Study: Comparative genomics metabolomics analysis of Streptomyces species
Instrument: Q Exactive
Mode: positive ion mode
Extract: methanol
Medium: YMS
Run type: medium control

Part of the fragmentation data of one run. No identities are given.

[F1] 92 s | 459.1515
SMALL, 0-10% | 72.0815 118.0867 135.0371 210.0800 233.1020 251.1089
LARGE, 10-100% | 232.0613 233.0645 134.0326 251.0829 250.0801 144.9932

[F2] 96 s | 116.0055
SMALL, 0-10% | 93.0371 74.0607 108.9948
LARGE, 10-100% | 86.0041 70.0658 116.0055 95.0093 76.9989 107.0003 79.0218

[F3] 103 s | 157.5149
SMALL, 0-10% | 125.0107 86.0606 95.0093 76.9988
LARGE, 10-100% | 116.0055 107.0003 86.0041 79.0218

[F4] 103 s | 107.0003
SMALL, 0-10% | 79.0218
LARGE, 10-100% | 86.0041 76.9989 95.0093

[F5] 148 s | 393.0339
SMALL, 0-10% | 293.0177 156.9806 256.9967 146.9967 211.0125
LARGE, 10-100% | 193.0021 174.9915 275.0073

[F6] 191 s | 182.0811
SMALL, 0-10% | 165.0544 123.0444 140.0706 159.0069 154.0863 110.0605 114.0917 90.9482 80.0501 123.1170 163.9409 98.0604 95.0859 154.0502 84.0813 139.0976 81.0704 70.0657 136.1122 164.1073 109.1013 147.1166 167.0733 94.0657
LARGE, 10-100% | 136.0758 182.0798 119.0494 122.0602 91.0548 164.0705 140.1012 164.0167

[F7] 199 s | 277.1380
SMALL, 0-10% | 138.0548 126.0552 84.0450
LARGE, 10-100% | 139.0727 277.1382 127.0728 151.0728 139.0586

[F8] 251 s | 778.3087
SMALL, 0-10% | 126.0552
LARGE, 10-100% | 152.0567 138.0549 204.0868

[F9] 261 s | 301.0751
SMALL, 0-10% | 158.0439 288.7574 173.9843
LARGE, 10-100% | 301.0748 129.1024 70.0659 84.0453 218.0336

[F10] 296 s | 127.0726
LARGE, 10-100% | 109.0286 81.0340

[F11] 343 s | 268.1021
SMALL, 0-10% | 181.0665
LARGE, 10-100% | 136.0619 268.1020 240.1039

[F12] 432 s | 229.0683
SMALL, 0-10% | 229.0684
LARGE, 10-100% | 116.0708 86.0970 70.0658

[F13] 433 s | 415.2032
SMALL, 0-10% | 415.2032
LARGE, 10-100% | 139.0727 277.1380 127.0728 151.0726 289.1378

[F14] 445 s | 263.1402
SMALL, 0-10% | 104.0532 133.0318 122.0715 95.0608
LARGE, 10-100% | 86.0970 150.0581

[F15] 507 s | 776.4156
SMALL, 0-10% | 306.1784 304.1613 223.1039 248.1178 209.1154 370.8308
LARGE, 10-100% | 776.4144 70.0657 573.3264 86.0969 389.2160 292.1628

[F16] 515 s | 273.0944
SMALL, 0-10% | 171.1458 140.1068
LARGE, 10-100% | 72.0814 174.1454 153.0158 147.0419

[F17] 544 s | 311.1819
SMALL, 0-10% | 293.2130 81.0705 293.0924 95.0861 249.0661 93.0703 136.0760 121.0653 107.0861 91.0547 105.0702 79.0549 111.0807 120.0813 109.1014 121.1016 86.0971 70.0657 95.0494 249.1830 275.2037 266.1748 137.0598 119.0857 249.1454 83.0862 109.0651 123.0807 97.0652 133.1014 107.0495 135.1168 198.0370 123.1170 110.0602
LARGE, 10-100% | 311.1831

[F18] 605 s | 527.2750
LARGE, 10-100% | 436.2114 509.2639 100.0398 527.2804 418.2013 491.2536 454.2233 350.1755 154.0499 144.0290 408.2170 337.1805 147.1167 400.1918 105.0703 107.0859 319.1691 368.1862 249.1638 81.0704 453.2370 121.1015 267.1742 142.0499 390.2060 277.1586 138.0551 109.1018 183.0805 119.0857 227.1433 93.0705 95.0859 193.1010 91.0547 295.1691

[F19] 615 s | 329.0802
SMALL, 0-10% | 229.0858 267.0426 275.0911 240.0414 225.0547 227.0701 253.0493 201.0910 177.0190 265.0627 141.0699
LARGE, 10-100% | 283.0599 177.0546 197.0597 235.0600 311.0609 296.0314 233.0807 207.0650 169.0647 257.0807 205.0493 293.0571 191.0338 219.0651 255.0650

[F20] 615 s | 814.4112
SMALL, 0-10% | 322.8792 770.3798 688.3062 381.7527 234.1255
LARGE, 10-100% | 814.4097 184.0730 137.0694

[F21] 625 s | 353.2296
SMALL, 0-10% | 321.0520 217.9974 270.0286 335.2189
LARGE, 10-100% | 165.0545 215.0104 285.0521 353.2293

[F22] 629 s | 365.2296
SMALL, 0-10% | 182.0963 236.1069 196.0756 253.1333 211.0860 277.1345 236.0708 238.0865 281.0929 278.1174 260.1069 305.1291 305.0929 168.0807 322.1325 333.1782 322.0951 280.0865 337.1540 234.0916 319.1440 122.0602 184.1122 295.1449 198.0915 264.1023 169.0882 108.0447 160.0761
LARGE, 10-100% | 365.2280 347.1389 210.0915 323.1387

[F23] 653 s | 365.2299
SMALL, 0-10% | 323.1387 182.0962 205.0493 236.1072 211.0862 196.0758 253.1330 347.2558 107.0839 85.0636 263.2004 95.0842 245.1902 236.0713 277.1334 135.1150 305.1291 231.0642 260.1068 238.0860 322.1318 168.0810 81.0687 322.0942 105.0683 281.0934 278.1179 149.0598 305.0920 319.1427
LARGE, 10-100% | 365.2293 281.1257 347.1389 210.0914 324.1203 177.0547

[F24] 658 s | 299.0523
SMALL, 0-10% | 133.1011 198.0156 109.1016 239.1800 141.0697 253.1954 211.1124 133.0648 147.1166
LARGE, 10-100% | 299.0534 281.1896 215.1429 105.0703 159.0805 91.0547 81.0705 95.0860 169.1010 79.0548 143.0856 131.0856 129.0700 107.0494 117.0701 93.0704 145.1012 157.1015 119.0858 183.1167 145.0648 197.1329 155.0854 171.1171 107.0858 185.1322 263.1795

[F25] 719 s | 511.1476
SMALL, 0-10% | 367.1611 368.1673 421.2204
LARGE, 10-100% | 387.1270 386.1238 494.2728 476.2622

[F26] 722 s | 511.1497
SMALL, 0-10% | 367.1609 368.1704
LARGE, 10-100% | 387.1268 386.1233 494.2732 476.2602

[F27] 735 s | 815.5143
SMALL, 0-10% | 409.2567 125.0005 185.0773 615.3759 243.1204 227.1242 109.1016 405.4141 313.3242 70.9695
LARGE, 10-100% | 815.5110 184.0735 419.1581 387.1320 225.1103 86.0971 429.2466 411.2348

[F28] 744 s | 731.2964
SMALL, 0-10% | 182.0812 366.1569 109.1016
LARGE, 10-100% | 389.1472 731.3013

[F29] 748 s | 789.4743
SMALL, 0-10% | 140.0686 124.9999 237.1091 87.1003
LARGE, 10-100% | 184.0733 789.4739 185.0766 86.0970 186.0786

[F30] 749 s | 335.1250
SMALL, 0-10% | 98.0593
LARGE, 10-100% | 196.1121 182.0812 140.0706

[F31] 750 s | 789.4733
SMALL, 0-10% | 140.0683 87.1001 745.4856 237.1086
LARGE, 10-100% | 184.0733 789.4744 185.0769 86.0970 186.0778 125.0000

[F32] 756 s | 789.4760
LARGE, 10-100% | 227.2006 184.0731 185.0768 186.0774 746.4907 237.1089 544.3319 89.0606 86.0970 545.3421 134.8768 75.0522

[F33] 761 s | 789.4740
SMALL, 0-10% | 237.1096 125.0000 745.4879 771.4663 543.3315 87.1003
LARGE, 10-100% | 789.4748 184.0734 185.0769 186.0774 86.0970

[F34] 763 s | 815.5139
SMALL, 0-10% | 125.0005 186.0786 243.1200 503.5359 177.1329 500.9026 213.1651
LARGE, 10-100% | 184.0733 815.5113 86.0970 185.0769

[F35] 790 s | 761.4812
LARGE, 10-100% | 701.4464 745.4511 719.4905 687.4504 382.4693 128.9284 743.5762 233.2517 210.0845 84.0173

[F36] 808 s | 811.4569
SMALL, 0-10% | 737.4182 341.2657 685.4673 483.3092 149.0968 125.0964 107.0862 237.1096
LARGE, 10-100% | 811.4570 751.4366 729.4545 259.0915

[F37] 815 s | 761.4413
SMALL, 0-10% | 155.1067 244.7592 447.2254 269.8307 118.8445 192.7802 100.9643 114.0119 101.0311 73.0470
LARGE, 10-100% | 701.4508 745.4494 127.0730 237.1095

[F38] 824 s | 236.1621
SMALL, 0-10% | 218.0816 120.0450 195.0992 195.1162 146.0607 198.8824 213.1242 105.0696
LARGE, 10-100% | 236.1615

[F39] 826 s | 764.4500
SMALL, 0-10% | 700.4441 238.1126 120.9673 237.1089 674.4150 588.4165 206.9129 333.0249 209.0181 104.9486 82.9155
LARGE, 10-100% | 764.4520 702.4533 746.4481

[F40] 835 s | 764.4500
SMALL, 0-10% | 732.4606 101.0714 109.1020 236.1488 700.4462 410.7793 123.1177 512.4111 287.3153 237.1103 95.0863 81.0707 178.0932
LARGE, 10-100% | 764.4559 702.4529 746.4536
